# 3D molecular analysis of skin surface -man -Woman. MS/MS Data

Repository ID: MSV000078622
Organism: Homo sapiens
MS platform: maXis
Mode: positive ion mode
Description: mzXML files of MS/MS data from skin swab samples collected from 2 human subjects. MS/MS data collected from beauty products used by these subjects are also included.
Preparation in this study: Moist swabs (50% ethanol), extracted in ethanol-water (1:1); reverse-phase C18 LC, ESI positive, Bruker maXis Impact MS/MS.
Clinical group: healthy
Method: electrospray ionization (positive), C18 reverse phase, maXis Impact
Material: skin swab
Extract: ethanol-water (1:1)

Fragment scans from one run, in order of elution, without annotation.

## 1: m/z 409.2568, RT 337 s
m=396.905;h=100
m=289.184;h=98
m=209.051;h=91
m=351.272;h=91
m=406.713;h=85
m=360.181;h=83
m=337.096;h=81
m=387.146;h=81
m=391.283;h=80
m=364.701;h=78
m=316.185;h=76
m=318.673;h=74
m=384.160;h=74
m=267.106;h=72

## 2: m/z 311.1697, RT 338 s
m=268.265;h=100
m=257.176;h=88
m=264.934;h=82
m=293.225;h=81
m=179.983;h=79
m=301.675;h=79
m=271.072;h=76
m=232.113;h=75
m=289.273;h=67
m=290.102;h=67
m=161.098;h=66
m=176.995;h=66
m=275.209;h=66
m=223.051;h=63

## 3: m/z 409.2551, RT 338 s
m=407.196;h=100
m=407.234;h=65
m=137.983;h=58
m=331.199;h=53
m=183.123;h=51
m=343.118;h=51
m=207.154;h=46
m=258.867;h=46
m=405.217;h=46
m=409.257;h=45
m=303.121;h=44
m=312.150;h=42
m=377.426;h=42
m=364.161;h=40

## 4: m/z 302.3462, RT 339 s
m=284.291;h=100
m=285.295;h=29
m=300.329;h=21
m=111.115;h=17
m=255.278;h=16
m=160.986;h=15
m=240.254;h=15
m=267.268;h=14
m=283.286;h=14
m=252.260;h=13
m=261.058;h=13
m=282.274;h=13
m=249.251;h=13
m=266.282;h=13

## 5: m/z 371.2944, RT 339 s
m=255.231;h=100
m=268.263;h=90
m=199.122;h=49
m=127.114;h=46
m=241.990;h=40
m=327.919;h=40
m=351.196;h=40
m=157.087;h=39
m=171.091;h=39
m=287.157;h=37
m=127.092;h=37
m=269.272;h=36
m=157.042;h=35
m=344.036;h=35

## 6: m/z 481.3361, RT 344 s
m=479.294;h=100
m=461.746;h=58
m=379.696;h=57
m=374.183;h=53
m=481.331;h=50
m=274.744;h=48
m=313.200;h=48
m=172.069;h=47
m=417.240;h=47
m=479.220;h=47
m=256.154;h=46
m=464.246;h=46
m=419.136;h=45
m=279.235;h=42

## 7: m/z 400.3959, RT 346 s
m=281.245;h=100
m=282.251;h=24
m=340.185;h=12
m=307.143;h=11
m=336.180;h=11
m=88.963;h=11
m=103.966;h=11
m=398.312;h=10
m=309.078;h=10
m=357.709;h=9
m=339.094;h=9
m=97.064;h=8
m=99.042;h=8
m=121.101;h=8

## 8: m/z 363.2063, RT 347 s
m=321.155;h=100
m=286.154;h=98
m=155.103;h=96
m=329.265;h=85
m=347.174;h=80
m=353.203;h=80
m=303.187;h=76
m=361.236;h=67
m=152.129;h=64
m=343.310;h=64
m=315.001;h=58
m=363.208;h=58
m=100.049;h=56
m=189.087;h=56

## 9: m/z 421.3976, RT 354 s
m=419.267;h=100
m=363.336;h=89
m=340.154;h=79
m=335.119;h=75
m=343.705;h=72
m=378.364;h=72
m=105.070;h=68
m=143.105;h=66
m=383.330;h=65
m=403.291;h=65
m=149.896;h=63
m=318.275;h=63
m=292.126;h=62
m=206.150;h=59

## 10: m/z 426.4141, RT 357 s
m=307.256;h=100
m=361.842;h=85
m=345.075;h=82
m=307.286;h=81
m=358.147;h=69
m=357.137;h=67
m=365.231;h=67
m=109.100;h=63
m=197.181;h=63
m=253.200;h=59
m=310.764;h=58
m=282.272;h=56
m=370.133;h=56
m=308.274;h=55

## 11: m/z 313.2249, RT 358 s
m=159.014;h=100
m=298.307;h=84
m=113.132;h=64
m=231.088;h=61
m=173.135;h=60
m=91.053;h=59
m=193.192;h=59
m=134.109;h=52
m=123.113;h=51
m=296.298;h=51
m=278.910;h=49
m=133.854;h=48
m=166.138;h=48
m=194.000;h=46

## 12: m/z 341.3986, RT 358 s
m=339.685;h=100
m=220.169;h=75
m=315.323;h=75
m=106.052;h=72
m=339.270;h=69
m=246.142;h=68
m=263.202;h=68
m=296.299;h=65
m=338.955;h=65
m=297.297;h=62
m=222.202;h=59
m=202.124;h=56
m=301.185;h=56
m=339.245;h=56

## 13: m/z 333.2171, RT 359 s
m=253.213;h=100
m=313.187;h=19
m=299.168;h=17
m=305.149;h=16
m=247.148;h=16
m=331.212;h=15
m=289.185;h=14
m=331.094;h=14
m=333.221;h=14
m=227.187;h=14
m=331.353;h=14
m=264.068;h=12
m=166.138;h=12
m=254.225;h=11

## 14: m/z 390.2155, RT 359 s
m=388.341;h=100
m=255.236;h=58
m=278.209;h=39
m=363.210;h=38
m=346.185;h=33
m=235.138;h=32
m=358.146;h=32
m=128.036;h=31
m=343.182;h=30
m=318.199;h=30
m=293.189;h=29
m=347.189;h=29
m=309.236;h=28
m=349.130;h=28

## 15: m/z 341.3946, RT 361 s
m=296.294;h=100
m=297.294;h=59
m=255.234;h=58
m=191.142;h=52
m=251.938;h=51
m=323.213;h=44
m=143.043;h=40
m=339.274;h=40
m=239.195;h=39
m=301.202;h=39
m=305.079;h=38
m=313.196;h=38
m=330.795;h=38
m=257.254;h=37

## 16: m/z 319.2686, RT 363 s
m=301.247;h=100
m=301.211;h=96
m=317.228;h=70
m=249.248;h=65
m=108.090;h=64
m=204.112;h=64
m=272.210;h=62
m=132.075;h=59
m=198.183;h=59
m=128.004;h=58
m=223.045;h=58
m=257.247;h=58
m=282.256;h=57
m=283.203;h=54

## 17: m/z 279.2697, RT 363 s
m=173.133;h=100
m=192.037;h=68
m=89.873;h=66
m=159.121;h=66
m=115.042;h=63
m=212.803;h=63
m=122.112;h=60
m=106.980;h=59
m=223.170;h=59
m=149.030;h=57
m=123.115;h=56
m=209.158;h=56
m=111.113;h=52
m=277.099;h=52

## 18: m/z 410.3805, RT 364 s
m=408.327;h=100
m=290.283;h=93
m=156.086;h=35
m=132.100;h=34
m=133.120;h=34
m=357.205;h=32
m=355.188;h=31
m=381.416;h=31
m=237.269;h=27
m=352.168;h=26
m=291.289;h=25
m=295.277;h=25
m=353.274;h=25
m=371.106;h=25

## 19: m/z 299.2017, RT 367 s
m=257.245;h=100
m=283.265;h=86
m=239.238;h=63
m=154.128;h=61
m=160.909;h=61
m=262.128;h=57
m=97.066;h=51
m=241.184;h=51
m=146.878;h=50
m=178.117;h=49
m=142.859;h=46
m=238.226;h=46
m=240.245;h=46
m=237.214;h=44

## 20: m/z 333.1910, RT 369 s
m=333.195;h=100
m=119.084;h=72
m=210.112;h=72
m=218.957;h=68
m=237.226;h=61
m=193.134;h=56
m=238.986;h=55
m=103.893;h=51
m=135.005;h=51
m=294.222;h=51
m=253.210;h=49
m=317.213;h=49
m=190.966;h=48
m=313.275;h=46

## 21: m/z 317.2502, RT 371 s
m=315.222;h=100
m=253.194;h=13
m=281.211;h=13
m=160.107;h=13
m=194.155;h=12
m=217.194;h=11
m=189.114;h=11
m=116.971;h=10
m=301.095;h=10
m=259.022;h=10
m=281.067;h=10
m=314.264;h=9
m=304.315;h=9
m=211.122;h=7

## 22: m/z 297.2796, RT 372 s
m=239.241;h=100
m=257.243;h=88
m=221.029;h=66
m=259.252;h=63
m=281.247;h=63
m=187.190;h=60
m=280.260;h=60
m=257.075;h=57
m=277.212;h=57
m=276.337;h=55
m=257.120;h=52
m=124.121;h=51
m=95.088;h=48
m=167.825;h=44

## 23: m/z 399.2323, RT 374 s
m=283.263;h=100
m=97.102;h=10
m=337.246;h=9
m=282.908;h=9
m=397.294;h=8
m=110.094;h=8
m=130.134;h=8
m=283.320;h=8
m=235.064;h=8
m=358.306;h=8
m=95.086;h=7
m=150.191;h=7
m=396.937;h=7
m=365.241;h=7

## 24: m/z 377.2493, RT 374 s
m=297.239;h=100
m=298.241;h=45
m=214.129;h=24
m=369.207;h=23
m=318.156;h=22
m=375.256;h=21
m=324.126;h=21
m=375.030;h=21
m=255.228;h=20
m=233.061;h=18
m=317.067;h=18
m=224.987;h=18
m=268.996;h=17
m=299.243;h=17

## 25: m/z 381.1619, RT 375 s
m=245.065;h=100
m=132.011;h=85
m=233.040;h=80
m=349.663;h=75
m=185.129;h=72
m=217.059;h=72
m=363.251;h=72
m=379.255;h=71
m=137.099;h=69
m=130.998;h=62
m=317.223;h=62
m=351.119;h=62
m=339.032;h=60
m=378.956;h=60

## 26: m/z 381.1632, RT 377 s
m=214.126;h=100
m=252.087;h=98
m=155.101;h=78
m=365.325;h=75
m=339.148;h=73
m=340.180;h=70
m=151.031;h=69
m=163.082;h=66
m=358.202;h=66
m=133.079;h=64
m=276.158;h=62
m=159.964;h=58
m=236.816;h=58
m=291.198;h=58

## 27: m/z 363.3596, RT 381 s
m=195.124;h=100
m=275.999;h=58
m=294.088;h=44
m=151.041;h=43
m=361.104;h=40
m=177.112;h=40
m=122.002;h=39
m=196.130;h=38
m=331.178;h=35
m=332.211;h=35
m=311.177;h=34
m=247.962;h=33
m=325.144;h=33
m=333.195;h=33

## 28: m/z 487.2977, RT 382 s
m=124.076;h=100
m=454.275;h=65
m=166.091;h=64
m=227.198;h=63
m=487.301;h=62
m=232.128;h=60
m=375.096;h=59
m=178.111;h=58
m=229.812;h=58
m=146.095;h=57
m=133.093;h=56
m=142.935;h=54
m=276.164;h=53
m=102.065;h=52

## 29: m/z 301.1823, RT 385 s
m=285.172;h=100
m=130.932;h=98
m=139.859;h=95
m=145.121;h=95
m=107.068;h=82
m=119.005;h=81
m=203.113;h=81
m=137.005;h=74
m=239.090;h=67
m=245.082;h=67
m=290.754;h=67
m=299.192;h=63
m=208.120;h=61
m=161.814;h=60

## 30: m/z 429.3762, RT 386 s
m=429.374;h=100
m=309.279;h=83
m=310.279;h=21
m=296.300;h=15
m=339.155;h=13
m=107.083;h=11
m=93.065;h=9
m=133.090;h=8
m=334.806;h=8
m=427.364;h=8
m=164.120;h=8
m=364.811;h=8
m=97.099;h=8
m=188.100;h=8

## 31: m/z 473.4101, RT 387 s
m=407.713;h=100
m=247.210;h=97
m=309.152;h=94
m=168.082;h=91
m=412.970;h=84
m=470.812;h=82
m=188.098;h=81
m=430.162;h=81
m=149.091;h=76
m=177.122;h=76
m=181.079;h=75
m=287.148;h=75
m=353.225;h=75
m=430.021;h=73

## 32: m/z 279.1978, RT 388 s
m=149.023;h=100
m=150.023;h=20
m=205.078;h=13
m=121.024;h=8
m=127.962;h=8
m=143.083;h=8
m=255.097;h=8
m=93.030;h=7
m=243.237;h=7
m=234.092;h=7
m=92.079;h=6
m=194.894;h=6
m=221.020;h=6
m=240.039;h=6

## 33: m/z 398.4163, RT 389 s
m=309.281;h=100
m=310.282;h=58
m=363.892;h=35
m=267.174;h=30
m=168.193;h=30
m=228.090;h=30
m=383.833;h=29
m=319.295;h=29
m=324.215;h=29
m=331.004;h=28
m=379.285;h=28
m=278.126;h=28
m=396.282;h=28
m=395.273;h=27

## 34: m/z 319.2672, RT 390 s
m=213.093;h=100
m=229.020;h=76
m=281.080;h=70
m=142.066;h=69
m=298.170;h=56
m=134.093;h=54
m=275.167;h=54
m=207.200;h=49
m=279.192;h=49
m=317.096;h=49
m=257.934;h=47
m=303.232;h=47
m=128.058;h=44
m=317.209;h=44

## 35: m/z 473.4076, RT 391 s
m=102.066;h=100
m=390.198;h=98
m=146.088;h=96
m=471.382;h=95
m=221.132;h=91
m=273.170;h=91
m=155.103;h=89
m=471.257;h=88
m=174.037;h=86
m=319.218;h=84
m=133.087;h=82
m=232.129;h=80
m=243.150;h=80
m=293.168;h=80

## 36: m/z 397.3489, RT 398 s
m=271.151;h=100
m=309.273;h=33
m=395.269;h=31
m=209.112;h=24
m=250.100;h=23
m=121.061;h=20
m=155.098;h=20
m=209.127;h=20
m=358.052;h=20
m=177.113;h=19
m=371.229;h=19
m=132.085;h=19
m=208.991;h=19
m=250.995;h=19

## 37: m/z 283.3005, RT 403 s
m=179.181;h=100
m=207.209;h=100
m=201.203;h=96
m=153.125;h=94
m=263.241;h=94
m=167.109;h=89
m=167.145;h=79
m=247.232;h=79
m=250.122;h=74
m=265.142;h=51

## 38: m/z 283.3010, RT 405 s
m=240.266;h=100
m=237.134;h=40
m=159.109;h=37
m=265.269;h=37
m=265.243;h=34
m=97.099;h=32
m=202.181;h=27
m=244.057;h=26
m=250.044;h=22
m=247.238;h=18
m=131.062;h=11
m=241.270;h=10

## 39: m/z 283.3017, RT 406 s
m=240.272;h=100
m=107.087;h=69
m=167.147;h=56
m=246.210;h=51
m=175.028;h=47
m=263.198;h=46
m=91.047;h=45
m=152.062;h=45
m=248.244;h=44
m=156.071;h=41
m=267.103;h=39
m=281.194;h=31
m=265.230;h=15
m=242.837;h=12

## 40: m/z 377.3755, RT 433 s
m=195.120;h=100
m=133.086;h=30
m=196.130;h=15
m=271.270;h=12
m=337.222;h=12
m=276.953;h=12
m=333.163;h=11
m=315.284;h=11
m=272.260;h=10
m=139.947;h=10
m=161.111;h=10
m=289.277;h=9
m=312.264;h=9
m=245.156;h=9

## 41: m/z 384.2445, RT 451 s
m=272.070;h=100
m=95.928;h=61
m=197.081;h=50
m=337.239;h=46
m=269.065;h=44
m=345.204;h=44
m=384.244;h=43
m=229.207;h=41
m=336.162;h=41
m=382.307;h=40
m=307.981;h=39
m=228.067;h=38
m=309.663;h=38
m=299.375;h=37

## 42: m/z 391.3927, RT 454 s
m=195.120;h=100
m=133.083;h=23
m=196.125;h=18
m=134.089;h=16
m=347.308;h=13
m=337.952;h=11
m=127.150;h=11
m=198.236;h=10
m=285.278;h=10
m=197.125;h=10
m=177.109;h=9
m=150.181;h=9
m=123.873;h=8
m=178.122;h=8

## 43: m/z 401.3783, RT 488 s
m=187.101;h=100
m=255.267;h=58
m=198.231;h=53
m=127.147;h=52
m=139.146;h=47
m=399.304;h=46
m=195.214;h=36
m=355.328;h=35
m=197.224;h=34
m=353.339;h=33
m=246.118;h=32
m=155.176;h=31
m=128.155;h=30
m=141.094;h=29

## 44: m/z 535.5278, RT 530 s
m=133.084;h=100
m=178.113;h=84
m=177.111;h=78
m=533.375;h=76
m=532.394;h=72
m=181.110;h=54
m=299.325;h=53
m=315.011;h=53
m=332.997;h=53
m=372.932;h=53
m=424.837;h=53
m=532.336;h=53
m=323.841;h=51
m=221.138;h=49

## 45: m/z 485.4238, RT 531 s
m=458.317;h=100
m=483.355;h=85
m=480.162;h=82
m=259.770;h=79
m=330.963;h=79
m=483.214;h=79
m=260.235;h=77
m=359.211;h=77
m=423.394;h=77
m=429.208;h=75
m=322.275;h=74
m=348.215;h=69
m=306.703;h=67
m=309.245;h=67

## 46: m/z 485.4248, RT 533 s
m=326.281;h=100
m=269.216;h=91
m=479.307;h=87
m=298.960;h=83
m=453.706;h=81
m=483.273;h=81
m=332.950;h=79
m=392.989;h=77
m=133.100;h=75
m=483.188;h=72
m=253.740;h=70
m=281.005;h=70
m=317.172;h=70
m=258.956;h=66

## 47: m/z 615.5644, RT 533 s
m=613.418;h=100
m=227.203;h=75
m=232.137;h=72
m=565.599;h=72
m=276.917;h=68
m=318.080;h=65
m=467.969;h=65
m=611.004;h=62
m=336.985;h=61
m=411.373;h=61
m=469.395;h=61
m=134.997;h=58
m=354.051;h=58
m=182.097;h=57

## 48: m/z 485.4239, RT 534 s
m=483.347;h=100
m=305.216;h=74
m=266.965;h=66
m=161.104;h=65
m=111.042;h=58
m=135.001;h=58
m=368.881;h=58
m=385.979;h=56
m=400.799;h=55
m=483.403;h=55
m=381.333;h=51
m=216.917;h=47
m=385.275;h=47
m=441.318;h=47

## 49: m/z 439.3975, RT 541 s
m=437.237;h=100
m=233.908;h=31
m=369.072;h=29
m=226.939;h=29
m=234.230;h=24
m=437.168;h=23
m=379.354;h=22
m=439.403;h=22
m=391.940;h=22
m=371.170;h=21
m=372.167;h=21
m=311.352;h=21
m=315.000;h=19
m=398.341;h=19

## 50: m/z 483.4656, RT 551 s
m=481.258;h=100
m=351.195;h=90
m=450.249;h=80
m=247.017;h=71
m=395.738;h=67
m=415.905;h=65
m=382.296;h=58
m=435.355;h=51
m=481.343;h=51
m=275.316;h=49
m=242.215;h=47
m=318.193;h=46
m=351.076;h=46
m=440.356;h=46

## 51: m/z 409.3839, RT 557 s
m=135.002;h=100
m=380.705;h=45
m=161.063;h=41
m=151.115;h=40
m=407.224;h=39
m=270.974;h=33
m=275.963;h=33
m=222.217;h=32
m=367.193;h=32
m=405.735;h=32
m=401.306;h=30
m=226.824;h=30
m=343.978;h=29
m=212.046;h=27

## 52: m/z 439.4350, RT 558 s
m=437.231;h=100
m=437.354;h=40
m=437.121;h=25
m=367.446;h=22
m=404.097;h=20
m=330.016;h=18
m=392.288;h=18
m=416.280;h=18
m=435.257;h=17
m=132.932;h=17
m=270.951;h=17
m=279.970;h=16
m=290.685;h=16
m=315.107;h=15

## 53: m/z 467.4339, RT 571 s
m=270.978;h=100
m=301.048;h=76
m=361.317;h=73
m=315.002;h=66
m=306.900;h=65
m=383.994;h=64
m=228.973;h=62
m=348.237;h=61
m=463.712;h=61
m=464.788;h=59
m=266.967;h=55
m=184.022;h=54
m=260.954;h=54
m=464.211;h=53

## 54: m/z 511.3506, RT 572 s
m=142.938;h=100
m=144.934;h=49
m=470.343;h=41
m=483.327;h=28
m=508.340;h=27
m=468.343;h=27
m=509.227;h=27
m=315.003;h=25
m=309.990;h=24
m=509.344;h=24
m=143.932;h=24
m=509.407;h=23
m=508.298;h=22
m=197.974;h=22

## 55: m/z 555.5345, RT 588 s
m=294.947;h=100
m=552.632;h=98
m=551.976;h=97
m=553.076;h=95
m=355.073;h=91
m=159.962;h=90
m=552.358;h=90
m=552.669;h=90
m=196.813;h=86
m=553.197;h=86
m=549.431;h=85
m=242.002;h=81
m=544.600;h=79
m=135.007;h=78

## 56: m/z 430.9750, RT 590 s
m=226.951;h=100
m=429.319;h=73
m=294.936;h=43
m=362.931;h=31
m=428.243;h=31
m=177.102;h=22
m=428.208;h=21
m=364.016;h=20
m=150.009;h=17
m=363.943;h=17
m=428.369;h=17
m=135.003;h=17
m=386.862;h=17
m=428.295;h=17

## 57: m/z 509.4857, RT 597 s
m=507.319;h=100
m=135.010;h=80
m=315.012;h=74
m=507.254;h=69
m=507.811;h=69
m=506.315;h=68
m=509.480;h=66
m=218.960;h=65
m=271.308;h=65
m=397.671;h=65
m=267.083;h=63
m=372.944;h=63
m=374.048;h=62
m=506.176;h=60

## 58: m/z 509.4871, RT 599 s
m=507.320;h=100
m=346.737;h=31
m=360.934;h=23
m=314.991;h=22
m=270.974;h=22
m=268.947;h=21
m=371.068;h=21
m=507.789;h=20
m=308.002;h=20
m=408.929;h=19
m=271.155;h=17
m=422.230;h=17
m=507.382;h=17
m=372.154;h=17

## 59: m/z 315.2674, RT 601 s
m=312.165;h=100
m=281.091;h=96

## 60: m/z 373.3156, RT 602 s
m=339.091;h=100
m=255.235;h=83
m=269.270;h=83
m=283.257;h=77
m=355.203;h=76
m=293.243;h=71
m=371.268;h=71
m=356.078;h=68
m=351.060;h=67
m=137.099;h=65
m=205.075;h=64
m=268.260;h=62
m=176.852;h=61
m=288.093;h=59

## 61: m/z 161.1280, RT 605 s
m=146.080;h=100
m=130.937;h=56
m=118.069;h=51
m=111.044;h=49
m=147.086;h=49
m=159.099;h=49
m=117.976;h=46
m=132.064;h=38

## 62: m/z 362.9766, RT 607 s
m=226.947;h=100
m=158.961;h=85
m=301.029;h=35
m=361.191;h=33
m=361.098;h=30
m=361.151;h=27
m=294.994;h=25
m=360.314;h=23
m=246.966;h=22
m=271.092;h=22
m=305.253;h=22
m=121.048;h=20
m=360.129;h=20
m=227.952;h=18

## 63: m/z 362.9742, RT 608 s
m=226.957;h=100
m=158.962;h=94
m=204.107;h=58
m=297.083;h=57
m=295.121;h=56
m=135.006;h=54
m=159.964;h=53
m=294.937;h=48
m=361.147;h=46
m=361.363;h=42
m=227.899;h=36
m=228.193;h=15
